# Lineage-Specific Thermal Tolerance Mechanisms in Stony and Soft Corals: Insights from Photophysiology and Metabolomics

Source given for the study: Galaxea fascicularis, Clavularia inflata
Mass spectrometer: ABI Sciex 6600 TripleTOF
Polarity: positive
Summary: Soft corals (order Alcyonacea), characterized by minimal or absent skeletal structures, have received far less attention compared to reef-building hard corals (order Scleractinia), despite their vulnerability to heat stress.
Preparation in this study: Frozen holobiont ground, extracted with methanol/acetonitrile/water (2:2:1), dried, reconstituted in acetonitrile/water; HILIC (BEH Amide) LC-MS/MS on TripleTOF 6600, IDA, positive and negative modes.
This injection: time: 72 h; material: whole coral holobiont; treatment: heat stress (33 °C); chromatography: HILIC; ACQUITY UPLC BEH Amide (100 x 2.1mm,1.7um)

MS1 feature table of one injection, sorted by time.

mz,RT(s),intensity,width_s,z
539.289,169,5.8e6,3,1
595.246,169,5.3e6,3,1
620.295,169,3.9e6,3,1
331.284,169,3.7e6,3,-
601.264,169,3.3e6,3,1
632.272,169,1.9e6,3,-
637.228,169,1.8e6,3,-
557.299,169,1.6e6,3,-
95.086,169,1.3e6,12,-
634.270,169,1.0e6,3,-
480.332,169,9.1e5,9,-
605.421,169,8.6e5,10,-
581.267,169,8.0e5,3,-
594.413,169,7.9e5,5,-
446.327,170,5.3e6,3,1
426.358,170,3.7e6,3,-
85.029,170,1.0e6,14,-
160.061,170,9.5e5,20,-
686.584,170,8.9e5,6,-
194.118,171,7.4e6,3,-
684.576,171,7.4e6,15,-
778.619,171,2.6e6,5,1
116.071,171,1.0e6,14,-
424.342,171,4.8e6,3,1
414.358,171,4.0e6,3,1
636.460,171,3.0e6,5,1
665.189,171,2.3e6,4,1
191.154,171,9.0e5,17,-
144.033,171,8.8e5,17,-
508.364,171,8.7e5,3,-
764.603,172,5.8e6,6,1
199.098,172,1.1e6,18,-
572.145,172,9.8e5,3,-
538.184,172,9.3e5,3,-
96.081,172,8.2e5,17,-
656.546,173,6.3e6,5,1
156.150,173,4.6e6,5,-
750.588,173,1.7e6,7,1
279.243,173,1.5e6,3,-
127.073,173,1.1e6,18,-
152.082,173,9.5e5,17,-
138.043,173,1.1e7,5,1
71.718,173,8.3e6,3,-
159.028,173,7.2e6,4,-
71.605,173,2.9e6,4,-
648.210,173,2.7e6,5,1
660.448,173,2.6e6,3,1
646.191,173,2.5e6,4,1
398.326,173,1.9e6,3,-
236.018,173,1.8e6,4,-
71.829,173,1.7e6,3,-
174.078,173,1.3e6,107,-
110.035,173,1.2e6,5,-
119.035,173,1.1e6,5,-
813.684,173,1.1e6,10,1
225.123,173,9.4e5,15,-
161.107,173,8.4e5,16,-
178.072,173,8.2e5,6,-
872.604,174,6.8e6,3,1
172.133,174,5.6e6,3,-
221.095,174,3.3e6,5,-
560.359,174,2.8e6,5,-
531.375,174,2.6e6,11,1
511.256,174,2.3e6,4,-
642.531,174,2.1e6,14,1
141.139,174,1.1e6,7,-
165.113,174,9.5e5,19,-
386.327,175,3.4e6,3,-
642.436,175,2.7e6,3,1
114.066,175,2.2e6,7,-
628.514,175,1.9e6,5,-
258.135,175,1.2e6,3,-
710.557,175,1.1e6,13,1
178.109,175,8.9e5,17,-
197.133,175,8.2e5,5,-
118.065,175,2.6e6,5,-
103.054,175,1.5e6,5,-
548.394,177,3.5e6,5,1
356.279,177,2.2e6,4,-
552.061,177,1.3e6,18,-
252.904,177,1.0e6,17,-
175.079,177,7.2e6,3,1
86.060,177,6.0e6,9,-
174.124,177,5.2e6,3,-
372.311,177,4.9e6,3,1
712.068,177,1.5e6,13,-
382.295,177,1.5e6,3,-
482.348,177,1.4e6,4,-
358.295,177,8.9e5,3,-
546.379,178,1.2e7,3,1
574.468,178,2.3e6,3,-
731.606,178,1.2e6,6,-
939.510,178,1.1e6,7,-
158.118,179,9.3e6,3,1
703.575,179,4.8e6,5,1
301.216,179,4.5e6,3,1
319.227,179,2.6e6,4,-
517.361,179,1.4e6,7,-
492.369,179,1.3e6,2,-
676.442,179,1.3e6,3,-
140.082,179,1.0e6,16,-
283.205,179,1.0e6,5,-
522.379,179,8.4e6,3,1
713.067,179,3.4e6,17,-
494.383,179,1.5e6,3,-
177.044,179,1.4e6,17,-
340.047,179,1.4e6,18,-
717.061,179,1.3e6,13,-
472.400,179,9.7e5,3,-
368.279,180,2.1e6,3,-
623.177,180,1.5e6,5,-
450.250,180,1.2e6,6,-
709.074,180,8.7e5,14,1
520.363,181,4.6e6,3,-
524.408,181,4.1e6,3,-
115.123,181,3.6e6,7,-
500.394,181,3.4e6,3,-
179.041,181,1.9e6,13,-
137.082,181,1.5e6,24,-
712.572,181,1.2e6,17,-
604.372,181,9.4e6,4,1
503.344,181,7.9e6,7,1
561.366,181,7.3e6,4,-
347.194,181,2.3e6,3,-
553.059,181,2.2e6,13,-
101.035,181,2.0e6,116,-
140.845,181,1.7e6,3,-
584.356,181,1.6e6,4,-
392.192,181,1.6e6,5,-
554.058,181,1.5e6,9,-
551.062,181,1.2e6,16,-
94.045,181,1.1e6,7,-
177.088,181,1.1e6,5,-
133.968,181,8.8e5,6,-
177.077,181,8.7e5,66,-
121.966,181,8.2e5,19,-
563.423,182,1.1e7,3,-
637.368,182,4.8e6,4,1
140.595,182,4.3e6,3,-
612.374,182,4.0e6,3,-
498.379,182,3.3e6,3,-
166.086,182,2.4e6,2,-
336.165,182,2.3e6,4,-
603.363,182,2.1e6,4,-
714.066,182,2.1e6,13,-
597.341,182,1.9e6,3,-
140.591,182,1.7e6,3,-
426.322,182,1.7e6,5,-
366.263,182,1.7e6,3,-
140.842,182,1.5e6,3,-
140.718,182,1.2e6,5,-
176.992,182,9.4e5,6,-
137.107,182,8.7e5,20,-
538.373,183,9.9e6,4,1
715.063,183,2.9e6,14,1
338.050,183,1.8e6,13,-
873.075,183,1.4e6,11,1
660.445,183,1.3e6,3,-
427.257,183,1.0e6,4,-
494.361,183,1.2e7,3,1
474.379,183,1.1e7,3,1
464.337,183,1.0e7,4,1
550.373,183,2.7e6,5,-
711.070,183,2.4e6,18,-
102.128,183,2.1e6,7,-
480.345,185,8.4e6,3,1
299.160,185,7.1e6,2,-
516.390,185,5.2e6,3,1
342.264,185,4.9e6,4,-
472.364,185,1.5e6,7,-
251.179,185,4.3e6,3,-
279.174,185,4.2e6,3,-
175.060,185,3.2e6,3,-
301.216,185,3.0e6,3,-
271.169,185,2.4e6,6,-
504.390,185,2.3e6,3,-
269.190,185,2.2e6,3,-
253.195,185,1.9e6,3,-
462.321,185,1.8e6,3,-
317.211,185,1.8e6,6,-
145.101,185,1.7e6,6,-
159.117,185,1.7e6,5,-
117.055,185,1.6e6,3,-
241.122,185,1.6e6,7,-
281.190,185,1.6e6,7,-
169.101,185,1.6e6,3,-
285.221,185,1.6e6,6,-
313.180,185,1.5e6,7,-
119.086,185,1.5e6,5,-
91.054,185,1.3e6,6,-
255.138,185,1.2e6,7,-
157.101,185,1.1e6,5,-
185.133,185,1.1e6,5,-
147.117,185,1.1e6,5,-
256.067,185,1.1e6,3,-
173.133,185,9.7e5,7,-
227.104,185,9.5e5,24,-
121.101,185,9.2e5,4,-
133.101,185,9.2e5,5,-
295.169,185,9.0e5,7,-
